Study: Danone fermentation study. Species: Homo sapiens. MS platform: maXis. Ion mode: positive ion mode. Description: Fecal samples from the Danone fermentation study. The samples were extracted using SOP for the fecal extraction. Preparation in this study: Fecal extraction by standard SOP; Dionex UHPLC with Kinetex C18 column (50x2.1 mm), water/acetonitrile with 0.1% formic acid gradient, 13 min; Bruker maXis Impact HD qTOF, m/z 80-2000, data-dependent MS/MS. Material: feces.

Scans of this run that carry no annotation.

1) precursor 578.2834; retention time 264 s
peakList = {95.0476: 5, 131.0847: 6, 143.0836: 5, 144.0503: 5, 201.0506: 6, 207.1404: 5, 219.1385: 5, 261.1081: 68, 262.1048: 5, 263.1180: 5, 267.1313: 6, 267.1576: 6, 292.2337: 5, 337.1042: 100, 338.0722: 5, 338.1056: 45, 339.1025: 5, 341.1395: 5, 343.1479: 6, 365.1360: 25, 366.1492: 6, 441.2111: 7, 463.1833: 6, 463.2570: 6, 513.3145: 5, 523.2105: 9, 575.2938: 9, 575.3409: 5}

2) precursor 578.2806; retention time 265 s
peakList = {119.0468: 5, 143.0850: 8, 152.0537: 6, 201.1321: 13, 261.1114: 49, 262.1092: 12, 267.1593: 6, 321.1707: 5, 337.0568: 7, 337.1048: 100, 338.1073: 23, 339.1062: 6, 365.1360: 15, 366.1482: 7, 367.2094: 4, 377.2335: 7, 379.2093: 5, 403.1876: 5, 441.2100: 8, 575.3185: 8, 576.3223: 5}

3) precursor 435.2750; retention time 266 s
peakList = {107.0908: 5, 143.1036: 10, 159.1147: 5, 169.0318: 5, 177.0582: 7, 189.1116: 8, 195.0606: 5, 207.0168: 6, 209.1198: 6, 229.1450: 10, 242.0855: 6, 251.1350: 6, 258.1492: 5, 263.0794: 6, 277.1882: 5, 279.1590: 5, 309.1336: 6, 321.1093: 6, 331.2260: 5, 332.6508: 6, 339.1497: 5, 359.2556: 6, 377.2070: 8, 397.2642: 6, 417.2568: 8, 433.2296: 20, 433.2500: 19, 435.2693: 100}

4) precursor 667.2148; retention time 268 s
peakList = {337.1052: 55, 338.1074: 7, 353.0994: 100, 354.0988: 21}

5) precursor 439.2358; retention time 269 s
peakList = {85.0291: 31, 105.0369: 31, 115.0714: 25, 121.0309: 35, 147.1216: 25, 162.1367: 26, 177.1262: 32, 181.1300: 32, 192.0918: 28, 197.0116: 50, 205.1741: 27, 209.0900: 27, 211.1249: 43, 215.1329: 42, 229.0992: 31, 233.0823: 30, 290.0822: 34, 311.2259: 25, 318.2959: 28, 346.1972: 28, 386.1696: 34, 426.2412: 33, 436.2812: 41, 437.0578: 27, 437.1209: 42, 437.1888: 28, 437.2520: 100, 437.4021: 32}

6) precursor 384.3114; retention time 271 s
peakList = {87.0416: 6, 105.0708: 6, 109.1030: 8, 128.1380: 6, 143.1048: 9, 177.0593: 5, 191.1105: 5, 206.1913: 7, 217.2018: 6, 224.1240: 6, 235.0340: 7, 238.0906: 6, 248.2374: 22, 249.9807: 5, 258.1009: 7, 264.2608: 6, 266.2094: 21, 266.2494: 100, 267.2518: 32, 268.2289: 7, 283.1788: 6, 289.1736: 9, 315.2261: 7, 320.1514: 7, 338.9605: 6, 365.1976: 9, 376.0505: 6, 384.3126: 66}

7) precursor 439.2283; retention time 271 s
peakList = {81.0712: 12, 84.0816: 7, 105.0344: 8, 117.0906: 9, 129.0909: 7, 135.1208: 8, 165.0485: 16, 171.1396: 8, 188.0762: 7, 192.1396: 8, 211.0670: 9, 215.0231: 8, 223.1864: 7, 264.1986: 9, 274.1493: 10, 289.1498: 8, 313.1690: 7, 319.2037: 8, 359.0479: 7, 370.0058: 7, 381.1826: 9, 418.8642: 8, 421.2675: 12, 425.0571: 9, 436.2700: 18, 437.1642: 11, 437.2509: 17, 439.2299: 100}

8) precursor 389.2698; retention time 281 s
peakList = {83.0842: 15, 85.0661: 11, 97.0657: 11, 105.0321: 10, 121.1035: 11, 133.0954: 18, 135.1178: 26, 142.9473: 22, 159.1182: 14, 162.8652: 10, 200.1493: 10, 204.1648: 10, 208.9910: 11, 215.0172: 22, 219.0477: 15, 244.9796: 16, 257.1023: 10, 264.1496: 11, 266.1351: 23, 280.1903: 11, 283.0129: 12, 337.2280: 10, 344.2506: 13, 347.0429: 11, 380.6997: 11, 387.1770: 17, 387.7314: 14, 389.2703: 100}

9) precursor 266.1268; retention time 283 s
peakList = {89.0222: 67, 98.9850: 20, 99.0842: 28, 105.0323: 29, 119.0174: 24, 119.0821: 28, 123.1186: 25, 135.0678: 30, 147.0322: 24, 154.0022: 73, 163.0054: 27, 163.0512: 23, 163.0708: 53, 179.0495: 21, 181.1547: 23, 182.0341: 100, 184.0752: 24, 198.0855: 23, 202.0923: 22, 210.0618: 27, 211.1028: 21, 236.0513: 24, 237.0670: 35, 240.1474: 33, 244.1165: 24, 247.1073: 33, 249.1191: 23, 264.1852: 37}

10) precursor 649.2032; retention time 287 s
peakList = {335.0896: 23, 336.0978: 6, 337.1047: 100, 338.1069: 15}

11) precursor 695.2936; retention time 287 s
peakList = {119.0832: 7, 131.0841: 13, 140.0602: 7, 143.0900: 7, 149.0602: 13, 189.0310: 7, 192.9590: 8, 197.0078: 9, 211.1492: 8, 212.1625: 8, 253.1553: 17, 297.1382: 7, 335.0890: 9, 337.1040: 7, 339.1083: 6, 347.1679: 8, 375.1967: 7, 381.2227: 11, 383.1765: 7, 383.2549: 7, 416.9963: 7, 431.2275: 7, 567.1776: 7, 635.2653: 29, 640.6772: 8, 686.6757: 7, 693.4210: 12, 695.2925: 100}

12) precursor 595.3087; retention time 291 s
peakList = {175.0791: 7, 196.1222: 10, 230.0750: 7, 233.0588: 7, 247.0791: 9, 281.1615: 9, 285.1364: 8, 307.0804: 9, 308.0954: 12, 337.1059: 14, 349.1980: 7, 371.2148: 7, 373.2120: 8, 379.2081: 7, 385.2576: 7, 386.1518: 7, 388.1650: 10, 396.7142: 7, 405.2530: 8, 411.1799: 7, 412.9932: 8, 414.6618: 7, 453.2505: 8, 533.2585: 8, 567.6755: 7, 592.4193: 9, 593.3404: 19, 595.3139: 100}

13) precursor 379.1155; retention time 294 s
peakList = {91.0538: 5, 111.0829: 8, 115.1076: 6, 116.0722: 7, 123.1177: 6, 129.0476: 6, 137.1315: 6, 151.1060: 6, 161.0999: 5, 172.9502: 7, 177.1259: 5, 209.1078: 5, 247.0511: 7, 257.0712: 6, 259.1638: 6, 263.2914: 9, 274.1244: 6, 291.1931: 5, 317.2148: 7, 318.2399: 7, 319.0665: 6, 319.2462: 5, 338.9074: 5, 356.7638: 7, 368.1843: 5, 370.1875: 8, 370.6949: 7, 379.1182: 100}

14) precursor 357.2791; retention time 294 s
peakList = {101.0626: 13, 105.0344: 16, 113.0636: 17, 117.0667: 12, 119.0882: 13, 125.0973: 11, 127.0789: 15, 131.0856: 19, 147.0473: 25, 147.1183: 21, 163.0739: 29, 166.1189: 10, 177.0554: 10, 183.1124: 17, 201.1507: 17, 203.1793: 26, 210.0669: 13, 223.1591: 13, 229.1609: 12, 241.0751: 11, 241.1363: 14, 241.2057: 12, 247.1706: 12, 256.1710: 11, 261.1807: 20, 267.1461: 11, 290.8676: 16, 357.2755: 100}

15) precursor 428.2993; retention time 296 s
peakList = {107.0936: 9, 110.0612: 55, 121.0996: 16, 128.0686: 29, 129.0741: 12, 131.0845: 15, 135.1207: 11, 142.0861: 11, 189.1595: 11, 200.0889: 11, 216.1849: 18, 250.2127: 13, 256.1179: 9, 261.1020: 8, 266.2426: 13, 268.2253: 63, 332.2531: 12, 333.2574: 11, 350.2926: 9, 387.1251: 10, 401.2415: 23, 410.1288: 9, 410.2596: 64, 410.7511: 12, 411.2079: 16, 411.2619: 20, 419.2581: 13, 428.3027: 100}

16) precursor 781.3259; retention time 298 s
peakList = {81.0345: 13, 129.0681: 10, 131.0843: 16, 145.1002: 11, 193.0996: 12, 221.1327: 16, 245.1496: 18, 259.1659: 16, 309.2547: 23, 337.0902: 13, 337.2477: 11, 355.2615: 35, 356.2656: 31, 369.1966: 14, 373.2734: 63, 374.2729: 16, 391.2833: 89, 392.2892: 40, 413.2646: 12, 463.2771: 11, 592.7456: 10, 661.2828: 13, 721.3012: 40, 722.2953: 10, 744.3869: 11, 777.3755: 10, 779.4727: 11, 781.3306: 100}

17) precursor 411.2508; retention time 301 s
peakList = {84.0428: 1, 152.0705: 2, 154.9425: 1, 165.1264: 2, 175.1395: 2, 200.1095: 2, 202.1182: 1, 209.1382: 2, 211.1442: 2, 241.1594: 2, 251.0734: 2, 257.1158: 2, 258.1484: 1, 261.1111: 2, 269.1792: 2, 283.1257: 2, 287.1993: 2, 317.2102: 1, 351.2252: 2, 358.4123: 2, 363.2053: 1, 375.2187: 2, 376.6970: 2, 393.7185: 1, 409.1323: 2, 409.1963: 2, 409.2576: 3, 411.2498: 100}

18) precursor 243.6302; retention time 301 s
peakList = {93.0654: 45, 99.1180: 45, 105.0685: 37, 123.0773: 29, 123.1130: 34, 142.1251: 37, 147.1146: 38, 151.0809: 60, 157.1038: 68, 158.1021: 38, 175.1060: 60, 176.0715: 37, 184.9516: 37, 185.0748: 40, 189.1112: 45, 193.0395: 49, 195.1169: 35, 197.1285: 37, 204.0741: 45, 213.0923: 66, 214.1603: 29, 218.1462: 29, 223.1156: 100, 227.1041: 35, 227.1491: 32, 231.1733: 63, 232.1168: 94, 233.0724: 63}

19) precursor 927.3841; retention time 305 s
peakList = {167.0863: 4, 181.1062: 4, 193.0984: 3, 247.1481: 4, 248.1518: 5, 263.1826: 5, 305.1910: 3, 319.9319: 3, 321.9264: 3, 365.2123: 5, 507.2335: 6, 596.1898: 3, 627.2767: 3, 641.2850: 5, 687.3054: 11, 747.3159: 6, 748.3279: 5, 791.0018: 6, 802.0367: 3, 807.3450: 7, 808.3328: 3, 867.3552: 13, 868.3636: 9, 868.4154: 3, 869.3705: 3, 923.0117: 61, 924.0109: 15, 927.3856: 100}

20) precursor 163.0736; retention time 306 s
peakList = {98.0600: 5, 105.0336: 80, 106.0366: 11, 135.0434: 7, 163.0753: 100}

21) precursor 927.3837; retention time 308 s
peakList = {129.0706: 4, 143.0862: 2, 145.0998: 2, 165.0704: 2, 181.1047: 2, 247.1532: 2, 305.1850: 4, 365.2201: 5, 366.2208: 2, 425.2295: 5, 507.2345: 3, 567.2515: 3, 627.2896: 6, 628.2817: 3, 687.3063: 5, 688.2983: 2, 747.3224: 2, 748.3105: 4, 790.9904: 4, 807.3217: 5, 807.3707: 2, 808.3472: 5, 867.3516: 14, 868.3607: 6, 923.0111: 33, 924.0146: 14, 925.0173: 2, 927.3825: 100}

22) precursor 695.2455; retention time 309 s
peakList = {337.1024: 16, 338.1080: 6, 381.1313: 100, 382.1338: 18}

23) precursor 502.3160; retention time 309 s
peakList = {95.0839: 10, 103.0379: 17, 124.0393: 15, 127.1124: 8, 175.8102: 7, 179.2296: 10, 189.1250: 9, 207.0338: 8, 210.2477: 7, 214.0918: 7, 220.1163: 8, 233.0796: 11, 241.1129: 8, 261.1096: 20, 282.1703: 9, 315.1599: 7, 337.2008: 9, 341.2387: 9, 343.6568: 12, 344.2708: 7, 431.1258: 8, 444.3165: 7, 467.3252: 9, 486.3154: 10, 487.3327: 11, 499.2794: 9, 499.3154: 16, 502.3165: 100}

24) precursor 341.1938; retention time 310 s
peakList = {105.0328: 10, 143.1046: 2, 152.1049: 2, 157.1006: 2, 163.0746: 44, 164.0783: 3, 170.1048: 2, 245.0979: 2, 267.0596: 2, 269.1370: 3, 276.1305: 2, 280.1142: 2, 281.0950: 4, 285.1271: 5, 312.0584: 2, 317.1768: 3, 339.1044: 7, 339.1663: 3, 339.2514: 4, 341.1926: 100}

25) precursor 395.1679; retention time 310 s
peakList = {93.0681: 39, 105.0342: 38, 111.0824: 34, 119.0838: 35, 123.0462: 70, 123.1145: 34, 131.0844: 40, 137.0630: 35, 147.0140: 42, 151.1131: 36, 165.1290: 53, 182.1092: 36, 193.1284: 40, 213.1350: 40, 231.1232: 70, 234.1207: 38, 245.1910: 42, 256.1256: 36, 279.2125: 35, 292.1249: 75, 299.1366: 44, 299.2387: 53, 313.0848: 40, 319.8675: 42, 335.1498: 77, 371.2067: 82, 393.1701: 36, 393.2673: 100}

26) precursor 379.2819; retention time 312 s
peakList = {95.0872: 12, 107.0844: 6, 121.0649: 7, 121.0994: 7, 123.1170: 8, 126.0427: 6, 185.1061: 7, 205.0816: 7, 219.0126: 8, 221.1848: 11, 227.0675: 7, 227.2024: 7, 231.0512: 13, 235.1215: 10, 245.1208: 7, 252.2006: 9, 261.1055: 11, 285.0785: 8, 290.1597: 9, 320.2103: 9, 332.1812: 8, 347.2647: 8, 347.3389: 9, 364.7096: 7, 367.6674: 8, 377.1911: 7, 377.2376: 17, 379.2809: 100}

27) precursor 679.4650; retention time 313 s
peakList = {236.1491: 3, 266.0445: 3, 335.2212: 4, 337.1027: 35, 338.1087: 8, 353.2639: 3, 363.1014: 5, 364.1377: 3, 365.1329: 68, 366.1396: 15, 367.1621: 5, 367.2088: 7, 381.1411: 3, 621.4189: 3, 661.3353: 3, 677.3130: 6, 677.4369: 3, 679.4617: 100}

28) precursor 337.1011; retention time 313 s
peakList = {95.0875: 2, 109.1035: 1, 137.0971: 1, 335.1817: 1, 335.2205: 21, 337.1043: 100}

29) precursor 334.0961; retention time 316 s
peakList = {105.0333: 9, 149.0593: 100, 150.0625: 13, 334.0961: 18}

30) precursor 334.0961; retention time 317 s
peakList = {105.0331: 9, 149.0592: 100, 150.0627: 13, 334.0963: 23}

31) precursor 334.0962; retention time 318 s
peakList = {105.0333: 14, 149.0595: 100, 150.0626: 13, 215.0232: 5, 334.0970: 26}

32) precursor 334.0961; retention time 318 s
peakList = {105.0331: 11, 149.0594: 100, 150.0624: 12, 334.0966: 42}

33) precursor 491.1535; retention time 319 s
peakList = {105.0332: 9, 149.0594: 21, 197.0112: 5, 215.0212: 5, 334.0962: 100, 335.0982: 11, 475.1081: 9}

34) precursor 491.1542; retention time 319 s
peakList = {105.0335: 6, 149.0593: 12, 197.0121: 5, 334.0964: 100, 335.0987: 10, 475.1059: 6}

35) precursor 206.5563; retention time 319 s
peakList = {77.0191: 6, 95.0465: 9, 105.0327: 100, 160.9927: 12, 165.1152: 20, 178.9966: 10, 195.0474: 20, 197.0112: 18, 204.0508: 20, 205.0461: 5}

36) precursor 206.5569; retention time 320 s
peakList = {105.0331: 100, 150.9843: 6, 165.1142: 9, 179.0032: 10, 195.0503: 31, 197.0130: 27, 204.0531: 27}

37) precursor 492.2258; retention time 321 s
peakList = {105.0332: 9, 149.0596: 20, 197.0120: 6, 215.0215: 4, 334.0970: 100, 335.0987: 9, 475.1065: 7}

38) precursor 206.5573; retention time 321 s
peakList = {105.0328: 100, 106.0366: 8, 160.9899: 9, 165.1177: 5, 168.9963: 4, 179.0004: 8, 195.0504: 20, 196.1273: 4, 197.0127: 18, 204.0564: 15}

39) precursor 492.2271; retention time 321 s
peakList = {105.0332: 10, 149.0591: 22, 179.0023: 4, 197.0125: 6, 215.0225: 5, 334.0965: 100, 335.1007: 10, 475.1076: 7}

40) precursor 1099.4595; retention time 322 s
peakList = {157.1023: 5, 159.1137: 3, 167.0845: 4, 195.1174: 3, 219.1167: 3, 221.1273: 3, 224.1363: 2, 230.1242: 3, 237.1697: 3, 402.1080: 2, 417.2452: 4, 477.2656: 3, 537.2938: 3, 538.2911: 3, 679.3046: 7, 739.3267: 5, 799.3510: 6, 859.3476: 4, 859.4034: 4, 860.3778: 4, 919.3892: 12, 920.3916: 5, 979.4106: 11, 980.4156: 5, 1039.4399: 12, 1040.4355: 6, 1095.5043: 4, 1099.4614: 100}

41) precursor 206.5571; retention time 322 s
peakList = {105.0008: 5, 105.0345: 100, 106.0369: 12, 124.0891: 6, 148.0852: 9, 160.9906: 6, 165.0942: 4, 165.1156: 10, 166.0991: 15, 168.9916: 4, 177.0007: 4, 179.0011: 16, 182.9712: 7, 186.0375: 6, 195.2467: 6, 196.1163: 6, 197.0138: 34, 198.0166: 4, 204.0556: 14}

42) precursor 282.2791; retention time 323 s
peakList = {93.0684: 13, 96.0361: 8, 111.1197: 9, 123.0685: 7, 133.0647: 10, 135.1150: 8, 137.0933: 7, 147.1138: 15, 149.1273: 11, 150.0628: 10, 155.1102: 14, 155.1352: 9, 161.1330: 10, 167.1439: 9, 178.9463: 7, 204.0509: 18, 211.2109: 10, 221.1135: 7, 238.9972: 8, 241.0460: 7, 245.1966: 14, 252.2626: 17, 263.1995: 11, 264.2648: 8, 265.1665: 7, 266.1868: 11, 273.1247: 8, 282.2768: 100}

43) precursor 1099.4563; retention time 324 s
peakList = {155.0882: 2, 191.0852: 2, 193.1020: 2, 209.1354: 2, 221.1292: 1, 245.1275: 2, 417.2404: 2, 477.2662: 4, 499.2518: 1, 557.3455: 1, 559.2517: 2, 679.3043: 3, 739.3367: 2, 799.3541: 3, 800.3675: 2, 859.3651: 3, 860.3686: 2, 919.4066: 5, 920.3905: 5, 979.4155: 6, 980.4365: 2, 981.4156: 2, 1039.3566: 1, 1039.4347: 8, 1040.4346: 4, 1041.4292: 2, 1096.4972: 2, 1099.4563: 100}

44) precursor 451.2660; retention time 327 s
peakList = {96.0440: 11, 125.0182: 16, 137.0425: 7, 139.0373: 13, 149.0565: 10, 165.0563: 17, 179.1142: 6, 182.0544: 33, 190.9752: 9, 195.0632: 32, 196.0840: 7, 198.0821: 8, 209.0773: 8, 235.0554: 6, 285.0268: 6, 295.1488: 6, 296.1567: 6, 307.1571: 11, 313.1431: 6, 319.1407: 8, 319.1830: 8, 321.1693: 10, 334.0971: 7, 335.0923: 8, 351.2098: 7, 363.1783: 71, 449.2900: 6, 451.2679: 100}

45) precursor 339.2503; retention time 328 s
peakList = {337.1044: 100, 339.2502: 10}

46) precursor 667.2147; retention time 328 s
peakList = {233.0784: 5, 337.1036: 100, 338.1086: 20, 339.2484: 7, 353.0872: 6, 355.2160: 6, 373.2260: 12, 391.2382: 7}

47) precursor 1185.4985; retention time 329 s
peakList = {167.0851: 2, 179.0894: 3, 193.0990: 2, 230.1531: 2, 231.1221: 3, 259.1415: 2, 261.1666: 2, 307.1670: 2, 365.2152: 2, 443.2633: 3, 503.2822: 3, 684.3405: 2, 766.3412: 2, 825.3610: 5, 867.8169: 2, 885.3868: 3, 886.3806: 2, 945.3970: 3, 1005.4216: 6, 1006.4261: 4, 1065.4528: 10, 1125.3656: 2, 1125.4828: 14, 1126.4747: 8, 1127.4608: 3, 1128.4980: 2, 1181.5258: 2, 1185.4987: 100}

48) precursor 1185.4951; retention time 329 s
peakList = {141.0722: 2, 171.0766: 2, 181.0947: 2, 209.1293: 3, 219.1185: 2, 443.2671: 3, 503.2853: 2, 563.2869: 2, 623.3109: 3, 705.3264: 2, 825.3727: 3, 826.3853: 2, 885.3876: 3, 945.4050: 4, 946.4139: 3, 947.4212: 3, 1005.4203: 4, 1006.4389: 5, 1065.4452: 5, 1066.4497: 5, 1067.4785: 3, 1114.9734: 2, 1125.4637: 13, 1126.4866: 8, 1127.4756: 2, 1129.4664: 2, 1182.5396: 2, 1185.4944: 100}

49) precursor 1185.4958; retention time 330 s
peakList = {129.0719: 2, 182.1057: 2, 245.1361: 2, 269.1395: 2, 297.1623: 1, 303.1696: 1, 433.2841: 2, 503.2878: 3, 563.3063: 2, 623.3190: 2, 624.3350: 2, 645.3270: 1, 705.3253: 2, 765.3492: 2, 825.3527: 3, 826.3667: 2, 885.3949: 3, 945.3987: 2, 1005.4398: 5, 1006.4231: 2, 1065.4496: 6, 1066.4574: 4, 1067.4700: 2, 1125.4729: 15, 1126.4786: 5, 1127.4788: 2, 1183.6047: 2, 1185.4963: 100}

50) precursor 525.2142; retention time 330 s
peakList = {105.0313: 4, 143.1047: 3, 149.0611: 4, 157.0851: 3, 163.0774: 3, 163.1113: 2, 165.0934: 3, 167.1379: 2, 194.0882: 2, 203.1413: 2, 221.1286: 2, 245.0477: 3, 245.9628: 3, 254.1460: 2, 261.1090: 10, 262.1094: 3, 305.0962: 12, 307.1919: 2, 313.2741: 3, 335.2198: 2, 403.1812: 3, 409.1336: 7, 422.1063: 2, 439.7200: 3, 522.1973: 3, 522.3088: 2, 523.3242: 4, 525.2065: 100}

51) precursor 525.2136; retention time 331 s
peakList = {89.0570: 3, 105.0319: 3, 107.0828: 3, 137.1354: 2, 143.1108: 2, 145.0943: 2, 149.0574: 3, 155.1058: 2, 157.0844: 5, 245.0420: 2, 259.1397: 2, 261.1091: 7, 262.1139: 3, 305.0956: 4, 317.2563: 2, 337.0991: 3, 380.0157: 2, 403.1611: 2, 404.1710: 2, 409.1257: 3, 489.3533: 3, 491.3780: 2, 507.3814: 2, 522.2903: 2, 522.3320: 3, 523.2902: 5, 523.3384: 3, 525.2075: 100}
